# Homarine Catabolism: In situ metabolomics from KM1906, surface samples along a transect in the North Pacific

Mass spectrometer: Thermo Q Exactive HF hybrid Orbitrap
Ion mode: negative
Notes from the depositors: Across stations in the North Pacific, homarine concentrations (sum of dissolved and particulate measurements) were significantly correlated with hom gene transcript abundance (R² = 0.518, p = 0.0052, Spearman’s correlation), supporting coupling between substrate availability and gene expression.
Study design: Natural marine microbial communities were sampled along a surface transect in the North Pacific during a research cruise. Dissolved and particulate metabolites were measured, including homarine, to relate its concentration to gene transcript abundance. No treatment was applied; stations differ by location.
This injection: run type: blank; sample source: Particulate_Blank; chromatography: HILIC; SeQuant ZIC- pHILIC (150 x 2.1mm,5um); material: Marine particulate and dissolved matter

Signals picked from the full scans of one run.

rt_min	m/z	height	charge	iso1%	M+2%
19.68	258.921	5.3e4	-	-	-
19.70	230.105	9.5e4	-	-	-
19.70	142.040	7.3e4	-	-	-
19.70	263.912	7.1e4	-	-	-
19.70	239.105	6.5e4	-	-	-
19.70	79.029	6.2e4	-	-	-
19.70	190.061	5.9e4	-	-	-
19.71	123.970	4.9e4	-	-	-
19.73	146.054	8.4e4	-	-	-
19.73	232.924	8.2e4	-	-	-
19.73	110.024	7.5e4	-	-	-
19.73	61.036	5.8e4	-	-	-
19.73	100.003	5.3e4	-	-	-
19.74	94.963	1.5e5	-	-	-
19.76	110.043	1.4e5	-	-	-
19.76	136.978	8.6e4	-	-	-
19.76	132.019	7.2e4	-	-	-
19.76	232.084	5.8e4	-	-	-
19.77	158.046	1.2e5	-	-	-
19.77	104.024	9.1e4	-	-	-
19.77	154.061	9.0e4	-	-	-
19.77	72.992	8.3e4	-	-	-
19.77	169.051	6.1e4	-	-	-
19.77	118.941	5.4e4	-	-	-
19.79	204.088	8.5e4	-	-	-
19.79	173.977	7.6e4	-	-	-
19.79	193.972	7.2e4	-	-	-
19.79	174.974	5.6e4	-	-	-
19.79	128.034	4.8e4	-	-	-
19.80	147.067	2.6e5	-	-	-
19.80	93.008	2.5e5	-	-	-
19.80	119.024	2.3e5	-	-	-
19.80	116.024	2.0e5	-	-	-
19.80	201.078	1.6e5	-	-	-
19.80	89.013	1.6e5	-	-	-
19.80	228.089	1.3e5	-	-	-
19.80	176.046	1.1e5	-	-	-
19.80	188.057	1.1e5	-	-	-
19.80	210.078	1.1e5	-	-	-
19.80	159.030	1.1e5	-	-	-
19.80	119.060	1.1e5	-	-	-
19.80	174.078	1.0e5	-	-	-
19.80	135.030	1.0e5	-	-	-
19.80	156.056	1.0e5	-	-	-
19.80	188.954	9.0e4	-	-	-
19.80	147.030	8.7e4	-	-	-
19.80	115.029	8.5e4	-	-	-
19.80	151.062	7.9e4	-	-	-
19.80	162.030	6.9e4	-	-	-
19.80	165.041	6.8e4	-	-	-
19.80	241.084	6.8e4	-	-	-
19.80	176.057	6.7e4	-	-	-
19.80	199.062	6.5e4	-	-	-
19.80	177.041	6.1e4	-	-	-
19.80	94.040	5.4e4	-	-	-
19.82	118.040	4.4e5	-	-	-
19.82	159.067	4.0e5	-	-	-
19.82	171.067	4.0e5	-	-	-
19.82	133.051	3.7e5	-	-	-
19.82	95.024	3.5e5	-	-	-
19.82	90.009	3.2e5	-	-	-
19.82	121.040	2.7e5	-	-	-
19.82	160.051	2.6e5	-	-	-
19.82	146.071	2.4e5	-	-	-
19.82	144.056	2.1e5	-	-	-
19.82	164.046	1.7e5	-	-	-
19.82	120.019	1.3e5	-	-	-
19.82	165.077	1.0e5	-	-	-
19.82	185.083	1.0e5	-	-	-
19.82	191.093	9.7e4	-	-	-
19.82	200.057	9.0e4	-	-	-
19.82	162.078	8.3e4	-	-	-
19.82	158.035	8.0e4	-	-	-
19.82	149.054	7.5e4	-	-	-
19.82	203.057	6.9e4	-	-	-
19.82	153.030	5.9e4	-	-	-
19.82	143.035	5.5e4	-	-	-
19.83	84.019	1.6e5	-	-	-
19.83	137.046	1.1e5	-	-	-
19.83	141.066	5.7e4	-	-	-
19.85	141.000	2.3e5	-	-	-
19.86	91.021	3.2e5	-	-	-
19.86	212.235	1.5e5	-	-	-
19.86	123.901	7.9e4	-	-	-
19.86	93.019	6.1e4	-	-	-
19.86	141.965	5.9e4	-	-	-
19.86	117.928	5.6e4	-	-	-
19.86	93.016	5.0e4	-	-	-
19.86	264.943	4.6e4	-	-	-
19.88	122.035	2.4e5	-	-	-
19.88	172.007	4.8e4	-	-	-
19.89	112.998	7.0e4	-	-	-
19.89	195.906	6.5e4	-	-	-
19.91	214.933	1.2e5	-	-	-
19.91	212.016	1.0e5	-	-	-
19.91	168.948	6.5e4	-	-	-
19.91	258.921	5.1e4	-	-	-
19.92	284.268	1.0e5	-	-	-
19.94	92.049	2.0e5	-	-	-
19.94	195.947	7.8e4	-	-	-
19.94	228.933	5.3e4	-	-	-
19.94	184.937	4.8e4	-	-	-
19.95	87.044	3.8e5	-	-	-
19.95	98.966	3.0e5	-	-	-
19.95	92.959	1.9e5	-	-	-
19.97	214.081	4.1e5	-	-	-
19.97	108.039	6.8e4	-	-	-
19.97	204.935	5.2e4	-	-	-
19.97	87.019	5.0e4	-	-	-
19.98	103.039	8.2e4	-	-	-
20.00	212.132	1.2e5	-	-	-
20.01	210.078	7.1e4	-	-	-
20.01	142.962	5.7e4	-	-	-
20.01	156.056	5.6e4	-	-	-
20.01	165.041	5.4e4	-	-	-
20.03	212.017	1.0e5	-	-	-
20.03	172.007	7.4e4	-	-	-
20.03	71.013	6.3e4	-	-	-
20.03	174.954	5.7e4	-	-	-
20.04	227.019	1.0e5	-	-	-
20.04	205.073	7.3e4	-	-	-
20.07	148.112	8.4e4	-	-	-
20.07	180.958	5.2e4	-	-	-
20.07	288.958	4.6e4	-	-	-
20.10	263.912	8.3e4	-	-	-
20.10	264.412	7.3e4	-	-	-
20.12	89.013	8.6e4	-	-	-
20.12	255.100	8.2e4	-	-	-
20.12	225.089	8.0e4	-	-	-
20.12	116.949	7.9e4	-	-	-
20.12	161.082	5.9e4	-	-	-
20.13	122.035	4.5e5	-	-	-
20.13	61.002	1.1e5	-	-	-
20.13	185.083	7.6e4	-	-	-
20.13	158.046	5.7e4	-	-	-
20.15	98.035	9.6e4	-	-	-
20.15	129.030	7.0e4	-	-	-
20.16	88.003	5.7e4	-	-	-
20.18	80.011	6.0e4	-	-	-
20.20	135.067	6.2e4	-	-	-
20.20	165.018	5.9e4	-	-	-
20.20	142.962	5.7e4	-	-	-
20.20	158.035	5.0e4	-	-	-
20.23	174.974	6.3e4	-	-	-
20.23	170.027	5.0e4	-	-	-
20.24	92.974	4.6e4	-	-	-
20.24	257.948	4.6e4	-	-	-
20.26	87.019	4.7e4	-	-	-
20.27	61.036	5.5e4	-	-	-
20.29	166.952	1.1e5	-	-	-
20.29	157.011	1.0e5	-	-	-
20.29	195.947	7.3e4	-	-	-
20.30	134.984	5.3e4	-	-	-
20.32	249.977	2.8e5	-	-	-
20.32	137.940	2.3e5	-	-	-
20.32	227.022	9.1e4	-	-	-
20.32	115.003	6.1e4	-	-	-
20.33	174.954	5.5e4	-	-	-
20.35	65.997	2.7e5	-	-	-
20.35	161.082	7.6e4	-	-	-
20.35	156.056	7.5e4	-	-	-
20.35	165.041	7.2e4	-	-	-
20.35	110.024	6.9e4	-	-	-
20.35	204.088	6.9e4	-	-	-
20.35	180.958	6.6e4	-	-	-
20.36	147.030	7.3e4	-	-	-
20.36	325.185	5.7e4	-	-	-
20.38	61.017	3.6e5	-	-	-
20.38	73.028	2.4e5	-	-	-
20.38	61.017	1.6e5	-	-	-
20.38	146.054	6.5e4	-	-	-
20.38	123.931	4.8e4	-	-	-
20.39	258.921	9.4e4	-	-	-
20.39	112.039	5.8e4	-	-	-
20.39	80.011	5.3e4	-	-	-
20.39	173.977	5.0e4	-	-	-
20.39	241.084	5.0e4	-	-	-
20.39	123.908	4.7e4	-	-	-
20.41	135.944	4.4e5	-	-	-
20.42	141.000	1.9e5	-	-	-
20.42	89.013	1.2e5	-	-	-
20.42	188.057	1.1e5	-	-	-
20.42	176.046	8.8e4	-	-	-
20.42	151.050	7.2e4	-	-	-
20.42	155.035	5.1e4	-	-	-
20.44	116.949	5.4e4	-	-	-
20.45	210.078	8.6e4	-	-	-
20.45	159.030	7.8e4	-	-	-
20.45	173.957	6.5e4	-	-	-
20.45	174.078	6.1e4	-	-	-
20.45	162.030	6.0e4	-	-	-
20.45	230.967	5.0e4	-	-	-
20.45	219.088	4.8e4	-	-	-
20.47	118.040	4.1e5	-	-	-
20.47	119.024	1.8e5	-	-	-
20.47	155.999	1.1e5	-	-	-
20.47	174.066	1.0e5	-	-	-
20.47	205.073	9.1e4	-	-	-
20.47	203.057	6.1e4	-	-	-
20.47	115.029	5.2e4	-	-	-
20.50	162.078	6.7e4	-	-	-
20.51	214.081	3.4e5	-	-	-
20.51	136.978	5.5e4	-	-	-
20.53	66.009	4.1e5	-	-	-
20.53	108.019	3.1e5	-	-	-
20.53	160.062	1.2e5	-	-	-
20.53	98.035	9.8e4	-	-	-
20.53	108.039	9.8e4	-	-	-
20.53	133.059	9.0e4	-	-	-
20.53	79.029	8.9e4	-	-	-
20.53	129.030	8.5e4	-	-	-
20.53	200.094	8.0e4	-	-	-
20.53	76.003	8.0e4	-	-	-
20.53	151.062	7.3e4	-	-	-
20.53	180.077	6.6e4	-	-	-
20.53	137.046	6.4e4	-	-	-
20.53	71.013	6.0e4	-	-	-
20.53	135.035	5.6e4	-	-	-
20.53	116.034	5.5e4	-	-	-
20.53	199.938	4.9e4	-	-	-
20.53	88.003	4.8e4	-	-	-
20.53	164.065	4.5e4	-	-	-
20.54	149.046	2.0e5	-	-	-
20.54	186.078	2.0e5	-	-	-
20.54	160.051	1.9e5	-	-	-
20.54	173.046	1.8e5	-	-	-
20.54	110.024	8.8e4	-	-	-
20.54	164.082	7.9e4	-	-	-
20.54	142.040	7.6e4	-	-	-
20.54	185.083	7.3e4	-	-	-
20.54	112.998	6.8e4	-	-	-
20.56	202.073	1.6e5	-	-	-
20.56	172.062	1.5e5	-	-	-
20.56	135.030	9.1e4	-	-	-
20.56	143.070	7.2e4	-	-	-
20.57	90.009	3.0e5	-	-	-
20.57	161.046	1.8e5	-	-	-
20.57	193.073	1.0e5	-	-	-
20.57	191.057	9.8e4	-	-	-
20.57	147.030	8.0e4	-	-	-
20.57	195.947	7.9e4	-	-	-
20.57	174.078	7.3e4	-	-	-
20.57	157.086	7.2e4	-	-	-
20.57	200.057	6.1e4	-	-	-
20.57	185.046	5.1e4	-	-	-
20.59	165.040	6.2e4	-	-	-
20.59	116.079	4.6e4	-	-	-
20.60	191.093	8.3e4	-	-	-
20.60	128.034	7.5e4	-	-	-
20.60	225.089	7.3e4	-	-	-
20.60	132.019	7.2e4	-	-	-
20.60	165.018	6.3e4	-	-	-
20.60	94.040	5.9e4	-	-	-
20.60	61.036	5.9e4	-	-	-
20.62	142.962	5.4e4	-	-	-
20.63	258.944	5.1e4	-	-	-
20.65	94.963	1.6e5	-	-	-
20.65	141.965	6.0e4	-	-	-
20.66	195.905	6.9e4	-	-	-
20.66	98.955	5.2e4	-	-	-
20.71	109.941	1.2e5	-	-	-
20.71	258.921	7.2e4	-	-	-
20.71	183.945	5.9e4	-	-	-
20.71	61.009	5.6e4	-	-	-
20.72	172.007	6.4e4	-	-	-
20.72	122.024	5.2e4	-	-	-
20.74	137.940	1.7e5	-	-	-
20.74	185.010	6.2e4	-	-	-
20.75	175.062	4.0e5	-	-	-
20.75	65.997	3.6e5	-	-	-
20.75	125.035	2.9e5	-	-	-
20.75	99.019	2.5e5	-	-	-
20.75	138.066	2.4e5	-	-	-
20.75	97.040	2.2e5	-	-	-
20.75	138.030	1.5e5	-	-	-
20.75	94.003	1.3e5	-	-	-
20.75	174.078	1.2e5	-	-	-
20.75	72.992	1.2e5	-	-	-
20.75	165.077	1.1e5	-	-	-
20.75	193.073	1.0e5	-	-	-
20.75	110.024	9.5e4	-	-	-
20.75	188.057	9.0e4	-	-	-
20.75	160.062	8.7e4	-	-	-
20.75	100.003	8.4e4	-	-	-
20.75	154.061	8.2e4	-	-	-
20.75	151.050	8.0e4	-	-	-
20.75	117.019	7.9e4	-	-	-
20.75	135.019	7.7e4	-	-	-
20.75	203.093	7.5e4	-	-	-
20.75	153.030	7.2e4	-	-	-
20.75	79.029	7.1e4	-	-	-
20.75	72.008	6.6e4	-	-	-
20.75	149.054	6.1e4	-	-	-
20.75	180.077	5.5e4	-	-	-
20.75	141.030	5.3e4	-	-	-
20.75	92.032	5.1e4	-	-	-
20.77	87.008	9.4e4	-	-	-
20.77	107.037	7.3e4	-	-	-
20.77	168.948	6.2e4	-	-	-
20.77	139.937	6.1e4	-	-	-
20.77	261.913	5.8e4	-	-	-
20.78	93.033	2.9e5	-	-	-
20.78	264.943	5.5e4	-	-	-
20.80	108.039	7.7e4	-	-	-
20.80	210.078	6.9e4	-	-	-
20.80	158.035	6.1e4	-	-	-
20.80	165.041	5.4e4	-	-	-
20.80	172.051	5.2e4	-	-	-
20.81	184.937	8.4e4	-	-	-
20.81	115.003	6.7e4	-	-	-
20.81	136.978	6.3e4	-	-	-
20.84	227.021	9.6e4	-	-	-
20.84	147.030	7.9e4	-	-	-
20.84	98.955	7.8e4	-	-	-
20.84	158.072	6.4e4	-	-	-
20.84	61.036	5.5e4	-	-	-
20.89	103.039	5.6e4	-	-	-
20.89	311.169	4.7e4	-	-	-
20.90	214.081	3.4e5	-	-	-
20.92	203.935	7.9e4	-	-	-
20.95	238.891	6.1e4	-	-	-
20.95	172.007	6.0e4	-	-	-
20.96	76.997	8.0e4	-	-	-
20.96	142.962	6.4e4	-	-	-
20.96	156.056	5.7e4	-	-	-
20.98	179.057	1.0e5	-	-	-
20.98	135.067	5.9e4	-	-	-
20.98	199.062	4.7e4	-	-	-
20.99	158.035	6.9e4	-	-	-
20.99	142.040	6.5e4	-	-	-
21.06	203.093	7.0e4	-	-	-
21.06	147.030	6.1e4	-	-	-
21.06	200.057	5.7e4	-	-	-
21.06	117.928	5.6e4	-	-	-
21.06	174.078	5.0e4	-	-	-
21.06	88.003	4.7e4	-	-	-
21.07	73.028	2.8e5	-	-	-
21.07	140.046	1.5e5	-	-	-
21.07	134.071	1.4e5	-	-	-
21.07	98.035	1.1e5	-	-	-
21.07	112.039	8.5e4	-	-	-
21.07	161.082	8.1e4	-	-	-
21.07	141.965	6.8e4	-	-	-
21.07	134.984	4.7e4	-	-	-
21.09	135.944	4.0e5	-	-	-
21.09	227.022	9.5e4	-	-	-
21.09	128.034	6.0e4	-	-	-
21.09	136.939	4.8e4	-	-	-
21.10	71.013	6.4e4	-	-	-
21.12	206.163	5.9e4	-	-	-
21.13	154.061	8.6e4	-	-	-
21.15	142.962	6.7e4	-	-	-
21.16	284.268	7.8e4	-	-	-
21.18	250.922	6.3e4	-	-	-
21.19	214.081	3.7e5	-	-	-
21.19	136.978	9.4e4	-	-	-
21.21	203.936	6.9e4	-	-	-
21.21	193.972	5.5e4	-	-	-
21.22	114.019	2.0e5	-	-	-
21.22	174.066	1.0e5	-	-	-
21.22	227.057	9.1e4	-	-	-
21.22	164.082	8.3e4	-	-	-
21.22	129.029	6.7e4	-	-	-
21.24	123.055	4.4e5	-	-	-
21.24	81.045	4.3e5	-	-	-
21.24	110.035	4.3e5	-	-	-
21.24	65.997	4.2e5	-	-	-
21.24	150.066	4.0e5	-	-	-
21.24	108.019	3.9e5	-	-	-
21.24	175.062	3.9e5	-	-	-
21.24	86.024	3.8e5	-	-	-
21.24	95.024	3.7e5	-	-	-
21.24	124.051	3.6e5	-	-	-
21.24	162.066	3.5e5	-	-	-
21.24	82.040	3.1e5	-	-	-
21.24	125.035	2.9e5	-	-	-
21.24	107.043	2.9e5	-	-	-
21.24	121.040	2.8e5	-	-	-
21.24	149.046	2.7e5	-	-	-
21.24	111.019	2.6e5	-	-	-
21.24	138.066	2.6e5	-	-	-
21.24	189.078	2.4e5	-	-	-
21.24	141.000	2.2e5	-	-	-
21.24	111.055	2.1e5	-	-	-
21.24	97.040	2.1e5	-	-	-
21.24	99.019	2.1e5	-	-	-
21.24	74.024	1.8e5	-	-	-
21.24	152.046	1.8e5	-	-	-
21.24	67.029	1.7e5	-	-	-
21.24	69.008	1.7e5	-	-	-
21.24	150.030	1.7e5	-	-	-
21.24	123.019	1.7e5	-	-	-
21.24	75.008	1.6e5	-	-	-
21.24	96.008	1.5e5	-	-	-
21.24	127.050	1.5e5	-	-	-
21.24	198.078	1.4e5	-	-	-
21.24	160.062	1.4e5	-	-	-
21.24	139.050	1.2e5	-	-	-
21.24	100.039	1.2e5	-	-	-
21.24	193.073	1.2e5	-	-	-
